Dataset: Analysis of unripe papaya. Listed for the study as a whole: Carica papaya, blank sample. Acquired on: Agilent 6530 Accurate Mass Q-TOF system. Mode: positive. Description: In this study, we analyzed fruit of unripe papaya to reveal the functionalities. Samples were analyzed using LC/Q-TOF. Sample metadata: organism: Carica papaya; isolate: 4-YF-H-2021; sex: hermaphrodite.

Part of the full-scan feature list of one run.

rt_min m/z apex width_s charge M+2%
1.89 188.090 1.2e3 1 - -
1.90 435.136 1.8e3 3 - -
1.90 320.068 1.4e3 4 - -
1.90 304.147 3.9e3 4 - -
1.90 318.123 2.5e3 3 - -
1.90 331.101 2.2e3 3 - -
1.90 70.029 2.1e3 4 - -
1.90 303.077 1.9e3 3 - -
1.90 472.162 1.3e3 5 - -
1.91 611.183 2.9e3 3 - -
1.91 312.129 2.5e3 9 - -
1.91 495.100 2.2e3 5 - -
1.91 465.127 2.0e3 3 - -
1.91 478.152 1.5e3 1 - -
1.91 288.090 1.3e3 3 - -
1.91 293.129 1.3e3 1 - -
1.91 269.104 1.5e3 3 - -
1.91 479.124 2.8e3 4 - -
1.91 284.078 2.4e3 4 - -
1.92 85.045 3.4e3 4 - -
1.92 464.147 2.3e3 4 - -
1.92 739.252 2.1e3 4 1 -
1.92 493.140 1.4e3 2 - -
1.92 575.141 1.3e3 3 - -
1.92 203.147 3.8e3 8 - -
1.92 625.196 3.3e3 4 - -
1.92 461.178 2.4e3 4 - -
1.92 413.084 1.8e3 3 - -
1.92 316.113 1.2e3 3 - -
1.92 657.150 1.2e3 5 - -
1.93 643.134 1.5e3 2 - -
1.93 561.127 1.3e3 4 1 -
1.93 399.073 1.3e3 4 - -
1.93 450.145 1.2e3 3 - -
1.93 235.095 2.1e3 2 - -
1.93 121.067 1.9e3 6 - -
1.93 413.088 1.6e3 2 - -
1.93 192.061 1.5e3 2 - -
1.93 563.222 1.5e3 4 - -
1.93 492.187 1.5e3 4 - -
1.93 435.143 1.3e3 2 - -
1.94 626.192 1.7e3 3 - -
1.94 415.059 1.7e3 4 - -
1.94 263.109 1.9e3 3 - -
1.94 241.078 1.3e3 4 - -
1.94 323.109 2.4e3 2 - -
1.95 478.155 1.5e3 2 - -
1.95 249.111 3.2e3 3 - -
1.95 277.228 2.0e3 3 - -
1.95 349.102 1.9e3 2 1 -
1.95 527.132 1.6e3 2 - -
1.96 225.086 4.0e3 5 - -
1.96 513.144 2.6e3 2 - -
1.96 284.082 2.4e3 3 - -
1.96 675.172 1.3e3 2 - -
1.96 651.236 1.9e3 7 - -
1.96 280.117 1.8e3 2 - -
1.96 527.138 1.7e3 3 - -
1.96 255.095 1.5e3 5 - -
1.97 216.082 1.3e3 4 - -
1.97 256.082 3.2e3 5 - -
1.97 235.094 3.0e3 5 - -
1.97 208.059 1.9e3 4 - -
1.97 143.017 1.6e3 3 - -
1.98 529.093 3.1e3 3 - -
1.98 513.138 2.8e3 4 - -
1.98 659.190 2.4e3 3 1 -
1.98 757.168 2.0e3 3 1 39
1.98 610.132 1.8e3 2 - -
1.98 641.084 1.5e3 3 - -
1.98 595.114 2.1e3 3 1 -
1.98 481.076 1.2e3 3 - -
1.98 174.042 1.2e3 1 - -
1.99 489.187 3.2e3 5 - -
1.99 246.095 2.6e3 5 - -
1.99 228.084 2.1e3 7 - -
1.99 561.038 2.0e3 11 - -
1.99 293.110 2.0e3 4 - -
1.99 294.114 1.8e3 7 - -
1.99 90.054 1.5e3 4 - -
1.99 282.585 3.5e3 9 - -
1.99 270.115 2.5e3 2 - -
1.99 295.007 1.4e3 3 - -
1.99 114.053 1.3e3 14 - -
1.99 598.192 1.2e3 6 2 -
1.99 418.150 1.7e3 6 - -
1.99 218.096 1.6e3 2 - -
2.00 821.153 2.7e3 8 1 -
2.00 253.108 2.6e3 8 - -
2.00 591.186 2.4e3 5 2 -
2.00 247.085 2.2e3 3 - -
2.00 230.101 2.2e3 6 - -
2.00 424.153 1.9e3 8 - -
2.00 709.204 1.7e3 4 1 -
2.00 229.079 1.6e3 4 - -
2.00 353.147 1.5e3 9 - -
2.00 203.094 1.5e3 2 - -
2.00 316.053 1.3e3 4 - -
2.00 191.099 2.7e3 5 - -
2.00 261.105 2.0e3 5 - -
